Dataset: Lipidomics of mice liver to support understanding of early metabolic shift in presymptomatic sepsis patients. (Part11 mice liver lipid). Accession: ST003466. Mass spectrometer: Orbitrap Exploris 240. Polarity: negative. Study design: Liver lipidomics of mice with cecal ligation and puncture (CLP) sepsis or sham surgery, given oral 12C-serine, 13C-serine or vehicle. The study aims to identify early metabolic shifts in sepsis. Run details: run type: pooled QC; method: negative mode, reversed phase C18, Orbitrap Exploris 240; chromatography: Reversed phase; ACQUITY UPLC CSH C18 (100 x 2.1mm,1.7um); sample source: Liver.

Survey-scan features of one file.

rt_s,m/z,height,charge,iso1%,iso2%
571,935.213,7.7e5,1,66,36
571,925.148,3.5e5,-,-,-
571,890.251,2.3e5,-,-,-
571,667.141,2.3e5,-,-,-
571,975.104,2.3e5,1,47,-
571,913.203,2.1e5,1,36,-
572,921.150,1.3e6,1,92,84
572,1006.124,9.3e5,1,96,84
572,970.203,8.3e5,1,89,-
572,972.106,7.6e5,1,71,-
572,970.108,6.4e5,1,88,-
572,996.090,5.6e5,-,-,-
572,966.207,5.3e5,-,-,-
572,962.084,2.9e5,1,51,42
572,747.116,2.7e5,-,-,-
572,1038.121,2.7e5,-,-,-
572,849.110,2.2e5,1,78,85
572,440.889,2.0e5,-,-,-
572,1138.497,1.8e5,-,-,-
572,876.146,7.5e5,1,89,-
572,998.094,6.1e5,1,77,56
572,997.097,6.0e5,-,-,-
572,1011.195,4.4e5,1,86,73
573,964.123,2.1e5,1,81,43
573,310.931,1.9e5,-,-,-
573,911.121,1.6e5,1,60,-
573,948.180,6.6e5,1,64,25
573,974.104,4.3e5,-,-,-
573,1019.201,3.9e5,-,-,-
573,1017.202,3.2e5,-,-,-
573,1052.193,2.8e5,1,76,64
573,1039.119,2.4e5,-,-,-
573,960.078,1.6e5,1,85,-
574,1051.191,2.4e5,-,-,-
574,1080.144,2.0e5,1,94,-
574,963.117,1.9e5,-,-,-
574,1001.094,1.7e5,-,-,-
575,1095.219,5.0e5,1,91,94
575,597.100,3.9e5,-,-,-
575,1018.203,2.9e5,-,-,-
